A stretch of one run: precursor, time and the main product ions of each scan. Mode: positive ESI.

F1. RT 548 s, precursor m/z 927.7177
129.993 [41], 158.965 [26], 226.953 [100], 265.866 [17], 265.960 [21], 266.998 [17], 303.131 [16], 469.918 [25], 608.754 [19], 720.483 [16], 761.140 [17], 864.589 [16], 890.156 [16], 895.896 [19], 925.671 [21], 925.719 [36], 926.168 [16], 927.710 [100]

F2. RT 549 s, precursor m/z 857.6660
148.838 [9], 158.969 [9], 173.153 [20], 226.953 [20], 294.948 [10], 362.928 [14], 447.917 [11], 498.898 [11], 525.908 [11], 537.918 [12], 583.088 [9], 589.506 [9], 770.853 [9], 813.655 [9], 817.135 [10], 854.633 [14], 855.243 [10], 857.674 [100]

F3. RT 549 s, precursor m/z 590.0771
142.930 [8], 178.938 [8], 226.957 [8], 252.871 [7], 258.113 [9], 326.304 [7], 352.225 [9], 366.152 [8], 371.855 [8], 388.871 [7], 399.275 [11], 399.768 [8], 544.102 [9], 570.514 [11], 587.554 [12], 587.634 [8], 588.365 [8], 590.074 [100]

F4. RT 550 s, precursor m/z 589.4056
90.977 [3], 110.963 [4], 184.899 [3], 226.951 [5], 238.947 [3], 252.871 [4], 278.070 [3], 285.076 [3], 450.223 [3], 451.224 [3], 490.086 [3], 502.454 [3], 581.753 [3], 584.163 [3], 586.404 [5], 586.929 [3], 587.534 [6], 589.406 [100]

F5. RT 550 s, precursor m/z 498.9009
129.989 [11], 156.953 [9], 158.966 [29], 159.965 [8], 161.105 [7], 211.769 [7], 226.953 [100], 227.951 [9], 243.093 [10], 252.887 [7], 265.967 [13], 289.133 [9], 301.129 [8], 320.862 [7], 365.174 [11], 430.937 [12], 497.288 [8], 497.391 [8]

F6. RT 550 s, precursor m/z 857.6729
78.890 [10], 153.047 [11], 158.968 [16], 216.920 [16], 226.950 [55], 249.949 [11], 265.962 [14], 294.943 [10], 311.017 [10], 498.899 [10], 599.425 [15], 602.412 [11], 719.479 [11], 794.214 [11], 825.518 [13], 855.131 [11], 855.462 [14], 857.665 [100]

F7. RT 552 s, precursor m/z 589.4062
214.157 [2], 226.950 [3], 249.129 [3], 344.914 [2], 347.263 [3], 362.906 [3], 388.862 [3], 430.921 [4], 452.935 [3], 459.263 [3], 540.887 [2], 584.165 [3], 584.466 [3], 585.038 [3], 587.045 [3], 587.542 [4], 587.758 [3], 589.406 [100]

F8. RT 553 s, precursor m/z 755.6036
129.984 [13], 130.013 [6], 158.966 [22], 178.111 [6], 196.928 [5], 216.936 [5], 226.952 [26], 243.022 [6], 252.754 [6], 265.965 [7], 499.349 [6], 578.395 [7], 693.477 [6], 695.347 [7], 711.383 [6], 753.056 [6], 753.615 [6], 755.604 [100]

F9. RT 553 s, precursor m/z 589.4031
158.967 [4], 164.915 [3], 215.069 [3], 226.960 [3], 265.961 [3], 317.894 [3], 320.865 [3], 403.313 [5], 472.896 [3], 528.002 [4], 530.426 [4], 565.040 [5], 580.104 [4], 586.038 [5], 586.520 [3], 587.444 [5], 587.549 [9], 589.406 [100]

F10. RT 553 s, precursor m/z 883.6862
139.076 [9], 148.118 [10], 195.110 [9], 203.072 [14], 226.952 [24], 227.949 [11], 315.174 [9], 379.907 [12], 440.959 [9], 566.904 [9], 596.812 [9], 599.431 [16], 647.454 [11], 663.500 [9], 702.913 [11], 747.557 [9], 881.658 [13], 883.682 [100]

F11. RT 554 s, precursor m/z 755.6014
87.105 [13], 129.986 [19], 158.963 [17], 159.959 [10], 197.980 [10], 217.086 [9], 226.952 [23], 329.192 [8], 335.212 [8], 362.930 [8], 408.445 [11], 471.362 [8], 669.305 [9], 711.387 [12], 744.585 [9], 753.507 [11], 753.645 [13], 755.601 [100]

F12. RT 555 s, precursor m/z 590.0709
172.984 [5], 226.953 [5], 252.881 [5], 270.983 [5], 299.203 [5], 317.129 [6], 447.909 [5], 489.897 [5], 513.667 [5], 560.804 [6], 581.560 [5], 584.018 [6], 587.558 [7], 587.639 [7], 588.274 [5], 588.479 [5], 588.563 [5], 590.072 [100]

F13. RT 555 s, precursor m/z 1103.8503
158.961 [22], 190.066 [12], 226.952 [34], 230.980 [11], 265.962 [33], 294.932 [12], 353.045 [12], 362.934 [17], 368.205 [12], 422.876 [11], 428.900 [13], 430.915 [13], 470.930 [12], 570.427 [12], 632.904 [13], 669.964 [12], 906.831 [12], 1103.853 [100]

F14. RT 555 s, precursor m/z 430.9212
90.988 [10], 142.009 [9], 157.823 [12], 158.963 [38], 159.967 [10], 163.001 [12], 168.965 [12], 172.995 [12], 184.882 [10], 189.053 [8], 221.239 [13], 226.951 [100], 228.969 [13], 265.975 [9], 343.114 [9], 365.128 [12], 375.240 [10], 429.303 [16]

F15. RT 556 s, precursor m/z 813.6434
129.990 [18], 158.966 [20], 175.041 [11], 226.958 [20], 265.970 [15], 283.046 [12], 309.034 [11], 362.928 [12], 401.931 [13], 469.924 [11], 482.252 [11], 603.740 [11], 781.027 [11], 781.550 [10], 810.208 [11], 811.055 [15], 811.627 [15], 813.641 [100]

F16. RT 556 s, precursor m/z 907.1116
226.952 [68], 265.960 [16], 362.924 [68], 401.938 [15], 430.911 [66], 431.932 [15], 498.897 [32], 566.892 [23], 634.874 [26], 702.871 [20], 872.612 [100], 873.112 [83], 873.609 [48], 874.107 [20], 874.132 [14], 902.700 [15], 903.674 [30], 904.160 [27]

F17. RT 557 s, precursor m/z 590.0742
191.110 [3], 214.158 [3], 252.874 [3], 275.117 [3], 305.006 [3], 320.866 [4], 339.163 [3], 378.239 [3], 427.732 [3], 430.925 [3], 553.230 [4], 565.647 [3], 577.803 [4], 587.069 [4], 587.543 [10], 588.138 [4], 590.076 [100]

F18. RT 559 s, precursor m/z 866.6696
113.034 [14], 148.004 [13], 149.024 [15], 158.963 [44], 161.019 [14], 218.039 [14], 226.954 [42], 314.204 [14], 430.917 [18], 437.234 [14], 539.357 [14], 582.467 [14], 587.912 [14], 610.373 [21], 794.589 [15], 843.956 [16], 863.945 [15], 866.670 [100]

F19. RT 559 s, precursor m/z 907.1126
226.950 [63], 227.960 [18], 265.961 [59], 362.925 [43], 365.136 [16], 430.920 [44], 469.927 [16], 498.900 [27], 566.885 [19], 702.862 [26], 770.850 [18], 872.612 [68], 873.111 [100], 873.613 [48], 874.118 [18], 875.125 [19], 904.157 [20], 905.188 [20]

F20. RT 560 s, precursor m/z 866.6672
157.107 [11], 158.960 [16], 170.094 [13], 197.973 [14], 226.950 [56], 265.962 [17], 326.938 [11], 362.928 [11], 430.925 [15], 442.970 [10], 483.003 [10], 516.994 [11], 533.357 [11], 589.505 [11], 596.293 [10], 644.725 [11], 862.665 [13], 866.669 [100]

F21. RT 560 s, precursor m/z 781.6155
90.977 [16], 129.982 [19], 197.979 [33], 226.951 [46], 243.170 [28], 265.963 [36], 295.012 [18], 303.168 [20], 355.268 [19], 362.921 [21], 375.113 [21], 440.946 [30], 515.363 [17], 537.899 [17], 634.872 [18], 752.534 [18], 779.525 [25], 781.611 [100]

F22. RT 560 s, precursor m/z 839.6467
158.965 [15], 226.949 [100], 265.963 [22], 294.942 [12], 362.925 [35], 362.993 [16], 391.167 [9], 430.917 [37], 469.924 [19], 498.893 [14], 565.438 [9], 566.893 [20], 581.412 [9], 598.849 [11], 634.864 [13], 666.967 [9], 837.636 [14], 837.885 [9]

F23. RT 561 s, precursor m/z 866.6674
132.996 [16], 158.964 [31], 226.953 [45], 236.987 [14], 243.944 [24], 393.905 [17], 416.993 [15], 430.923 [16], 472.923 [16], 485.290 [15], 501.324 [15], 598.422 [14], 771.190 [15], 830.640 [15], 836.068 [14], 864.539 [16], 864.617 [15], 866.669 [100]

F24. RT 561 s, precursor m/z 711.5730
129.988 [11], 158.963 [9], 176.134 [9], 197.977 [9], 209.142 [8], 236.989 [9], 301.209 [8], 365.152 [8], 388.239 [11], 397.081 [9], 476.314 [9], 559.463 [9], 573.405 [8], 574.238 [9], 666.177 [9], 709.710 [9], 709.917 [8], 711.572 [100]

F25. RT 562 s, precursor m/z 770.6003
130.952 [12], 226.951 [100], 227.964 [13], 265.961 [12], 285.187 [10], 294.937 [25], 296.969 [11], 361.389 [10], 362.928 [60], 363.945 [18], 422.885 [10], 430.915 [55], 444.256 [13], 469.935 [14], 498.901 [23], 767.556 [12], 769.028 [12], 769.071 [12]

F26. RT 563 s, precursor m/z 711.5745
129.989 [13], 158.962 [7], 198.124 [6], 226.953 [10], 229.143 [6], 258.141 [6], 283.266 [7], 342.812 [6], 362.930 [6], 384.136 [7], 431.280 [14], 455.393 [6], 496.264 [6], 573.890 [7], 686.447 [6], 709.611 [6], 710.016 [6], 711.576 [100]

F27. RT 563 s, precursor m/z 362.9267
90.979 [36], 123.080 [41], 154.148 [21], 158.966 [100], 197.976 [30], 210.088 [23], 212.893 [24], 225.122 [22], 226.949 [59], 231.083 [24], 243.110 [23], 262.159 [23], 304.170 [25], 310.020 [30], 341.007 [33], 360.238 [23], 361.167 [30], 361.328 [21]

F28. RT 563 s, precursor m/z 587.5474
129.979 [32], 158.967 [41], 197.973 [37], 226.954 [100], 264.166 [31], 265.957 [33], 291.158 [38], 292.174 [40], 298.928 [36], 337.276 [40], 343.280 [48], 352.802 [32], 378.239 [36], 429.279 [33], 479.217 [29], 482.588 [37], 561.360 [31], 587.543 [98]

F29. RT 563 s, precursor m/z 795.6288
49.905 [15], 128.954 [17], 129.987 [16], 158.964 [25], 184.893 [15], 203.064 [14], 215.060 [14], 320.853 [14], 383.232 [14], 385.161 [15], 397.203 [15], 464.356 [16], 486.297 [15], 552.865 [15], 653.525 [14], 754.832 [14], 792.852 [17], 795.635 [100]

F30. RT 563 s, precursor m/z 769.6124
113.036 [11], 158.966 [19], 197.973 [14], 226.950 [95], 265.952 [15], 294.934 [25], 295.008 [14], 362.925 [54], 363.922 [14], 430.911 [68], 447.236 [13], 456.879 [10], 498.913 [14], 566.910 [15], 634.866 [13], 737.502 [18], 765.583 [11], 769.613 [100]

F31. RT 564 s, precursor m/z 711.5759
130.001 [10], 158.965 [10], 252.302 [10], 265.963 [16], 341.128 [10], 362.928 [15], 384.149 [10], 396.063 [12], 403.240 [16], 431.281 [30], 439.186 [15], 479.265 [10], 524.339 [10], 589.760 [12], 688.459 [13], 696.459 [10], 708.846 [12], 711.576 [100]

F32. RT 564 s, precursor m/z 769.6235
90.979 [12], 158.963 [54], 187.896 [11], 226.951 [100], 229.978 [11], 237.005 [12], 291.206 [12], 322.291 [11], 362.928 [22], 430.914 [23], 547.427 [10], 631.451 [14], 736.513 [11], 746.861 [11], 766.480 [23], 767.589 [14], 768.044 [14], 769.614 [99]

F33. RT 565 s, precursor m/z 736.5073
90.977 [17], 90.990 [14], 226.950 [100], 226.999 [15], 228.958 [16], 265.962 [30], 362.933 [42], 401.005 [15], 422.934 [21], 430.903 [25], 447.345 [19], 696.470 [16], 701.973 [20], 702.994 [17], 703.864 [15], 711.713 [14], 712.901 [15], 716.830 [18]

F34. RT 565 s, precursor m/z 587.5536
129.988 [30], 138.096 [32], 155.063 [23], 158.958 [28], 187.090 [29], 204.995 [29], 217.074 [25], 265.969 [28], 273.168 [29], 285.164 [26], 317.196 [24], 427.855 [24], 453.176 [38], 459.292 [24], 517.387 [24], 525.446 [28], 537.456 [44], 587.555 [100]

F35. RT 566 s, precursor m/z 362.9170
90.977 [20], 109.950 [17], 144.071 [22], 150.890 [21], 158.962 [53], 158.986 [25], 159.967 [25], 160.967 [19], 161.020 [17], 172.856 [19], 188.152 [19], 218.936 [16], 226.954 [100], 228.864 [26], 334.932 [19], 360.365 [20], 361.218 [16], 361.270 [34]

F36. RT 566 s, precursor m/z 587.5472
90.977 [15], 153.101 [15], 158.967 [16], 247.093 [15], 252.129 [17], 253.181 [14], 282.300 [17], 286.172 [14], 309.216 [17], 313.276 [17], 323.914 [14], 378.676 [16], 447.295 [16], 488.341 [16], 507.351 [19], 582.953 [19], 585.019 [20], 587.553 [100]

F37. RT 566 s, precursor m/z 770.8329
158.961 [16], 212.830 [9], 226.951 [100], 249.113 [10], 265.962 [23], 273.707 [8], 294.938 [11], 362.925 [44], 401.941 [13], 417.298 [9], 430.917 [28], 446.728 [8], 498.904 [17], 508.937 [9], 566.879 [21], 726.531 [9], 767.009 [8], 768.751 [10]

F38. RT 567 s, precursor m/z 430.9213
90.979 [10], 158.964 [71], 158.997 [15], 184.893 [26], 221.976 [8], 226.952 [100], 226.987 [8], 238.054 [7], 295.036 [10], 297.058 [10], 311.296 [7], 325.193 [7], 361.222 [7], 365.133 [9], 365.186 [10], 387.283 [8], 413.185 [7], 429.231 [9]

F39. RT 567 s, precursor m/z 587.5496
107.973 [28], 129.997 [23], 147.895 [18], 158.965 [22], 169.089 [20], 189.165 [20], 226.959 [23], 245.075 [27], 248.013 [18], 263.172 [22], 274.978 [17], 361.891 [18], 365.152 [19], 539.209 [18], 543.378 [18], 555.242 [20], 563.373 [31], 587.548 [100]

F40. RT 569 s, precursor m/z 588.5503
129.992 [14], 133.988 [15], 158.963 [17], 203.058 [15], 218.918 [14], 226.950 [19], 263.173 [18], 332.974 [14], 337.192 [16], 352.881 [15], 443.037 [17], 456.812 [15], 557.119 [15], 557.391 [16], 585.370 [16], 585.456 [14], 586.414 [20], 588.556 [100]

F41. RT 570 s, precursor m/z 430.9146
90.975 [25], 91.983 [12], 121.105 [12], 129.986 [12], 158.963 [74], 159.975 [14], 197.968 [12], 226.907 [15], 226.953 [100], 293.137 [12], 311.300 [13], 312.291 [12], 347.216 [12], 365.186 [15], 392.273 [12], 411.130 [13], 429.315 [12], 429.412 [24]

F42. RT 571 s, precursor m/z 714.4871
116.054 [25], 129.985 [20], 226.951 [78], 265.963 [21], 283.069 [21], 304.968 [21], 311.016 [32], 343.989 [24], 421.170 [21], 453.109 [22], 465.223 [21], 629.417 [23], 659.456 [21], 702.893 [21], 710.510 [22], 712.027 [25], 712.851 [21], 714.496 [100]

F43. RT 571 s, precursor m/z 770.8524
90.975 [9], 155.125 [8], 158.965 [52], 159.964 [7], 185.140 [8], 226.950 [100], 227.953 [17], 229.068 [8], 265.966 [12], 294.948 [16], 362.924 [17], 371.160 [8], 401.959 [8], 585.725 [8], 720.503 [8], 748.579 [11], 761.018 [7], 769.003 [8]

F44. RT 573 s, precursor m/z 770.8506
129.984 [8], 158.051 [5], 158.963 [45], 169.977 [4], 185.890 [4], 226.949 [100], 227.955 [7], 228.952 [6], 265.964 [8], 362.925 [19], 370.207 [4], 430.912 [10], 551.309 [5], 632.934 [4], 684.109 [4], 705.319 [4], 736.512 [5], 745.046 [4]

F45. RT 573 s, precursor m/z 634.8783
46.910 [9], 127.929 [9], 142.953 [12], 146.997 [9], 158.964 [60], 226.950 [100], 228.958 [9], 233.070 [9], 270.240 [9], 279.065 [9], 311.300 [15], 317.937 [9], 327.042 [10], 363.917 [10], 365.144 [10], 430.825 [9], 430.904 [14], 589.364 [10]

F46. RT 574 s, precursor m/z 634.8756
90.976 [17], 100.090 [7], 117.864 [7], 140.838 [6], 150.926 [6], 158.965 [48], 159.967 [9], 182.981 [8], 226.953 [100], 252.881 [6], 294.981 [6], 319.147 [6], 337.104 [7], 362.922 [28], 364.922 [6], 430.905 [9], 430.941 [9], 632.459 [6]

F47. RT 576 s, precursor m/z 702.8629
90.975 [7], 140.025 [4], 158.965 [37], 172.869 [5], 181.031 [5], 226.952 [100], 227.955 [7], 228.957 [5], 243.093 [4], 272.918 [4], 294.941 [9], 342.875 [5], 344.033 [5], 357.163 [5], 362.926 [15], 430.918 [13], 502.882 [4], 582.381 [5]

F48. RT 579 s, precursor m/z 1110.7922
158.964 [15], 226.953 [100], 294.941 [8], 362.930 [24], 430.915 [51], 431.912 [10], 498.901 [27], 566.888 [31], 634.874 [24], 702.868 [47], 770.856 [15], 838.831 [21], 839.831 [13], 906.829 [23], 940.817 [9], 974.806 [31], 1008.797 [13], 1042.811 [17]

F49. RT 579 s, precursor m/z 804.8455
60.065 [5], 158.965 [13], 226.951 [100], 227.950 [5], 265.953 [5], 294.936 [8], 362.924 [37], 430.912 [48], 431.911 [5], 498.906 [13], 498.961 [4], 566.887 [27], 629.852 [5], 634.878 [17], 702.871 [18], 770.851 [10], 771.859 [6], 796.832 [6]

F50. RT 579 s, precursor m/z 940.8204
158.964 [11], 226.952 [100], 294.939 [9], 362.926 [57], 430.912 [60], 431.913 [8], 432.933 [8], 498.895 [29], 529.254 [7], 566.882 [22], 634.872 [15], 702.863 [23], 704.878 [8], 741.864 [7], 770.852 [24], 838.836 [17], 894.437 [9], 906.847 [8]

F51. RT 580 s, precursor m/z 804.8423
148.930 [9], 158.963 [17], 226.953 [100], 362.925 [34], 363.940 [12], 430.916 [37], 432.921 [13], 432.957 [14], 465.191 [10], 466.183 [10], 498.908 [30], 566.888 [21], 566.939 [11], 634.885 [12], 702.852 [10], 711.092 [11], 770.869 [18], 802.599 [10]

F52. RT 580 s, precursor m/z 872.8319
158.966 [21], 171.843 [14], 226.953 [100], 252.947 [13], 269.120 [13], 285.953 [12], 301.215 [12], 362.925 [52], 381.377 [13], 429.229 [12], 430.915 [32], 566.886 [41], 611.453 [21], 612.475 [15], 658.107 [12], 691.352 [12], 702.874 [16], 805.815 [14]

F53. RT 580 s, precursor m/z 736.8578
158.963 [23], 226.954 [100], 227.949 [18], 294.947 [16], 306.908 [20], 362.928 [57], 430.918 [39], 431.918 [22], 492.894 [13], 498.906 [19], 566.880 [33], 571.818 [13], 614.797 [13], 634.894 [17], 642.036 [15], 644.861 [16], 681.366 [13], 685.207 [14]

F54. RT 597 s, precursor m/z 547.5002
115.958 [100], 133.972 [15], 155.975 [15], 292.792 [17], 303.071 [16], 319.182 [17], 348.954 [17], 431.528 [17], 440.458 [15], 453.966 [17], 459.765 [15], 472.748 [17], 498.778 [15], 508.988 [18], 509.964 [19], 517.978 [24], 518.990 [30], 526.996 [30]

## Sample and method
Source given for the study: Homo sapiens
Instrument: maXis
Preparation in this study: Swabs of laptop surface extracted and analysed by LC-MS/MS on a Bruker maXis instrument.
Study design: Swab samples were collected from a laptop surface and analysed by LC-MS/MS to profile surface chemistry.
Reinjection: yes
Material: laptop surface swab
Setting: laptop surface
Project: laptop v3
MassIVE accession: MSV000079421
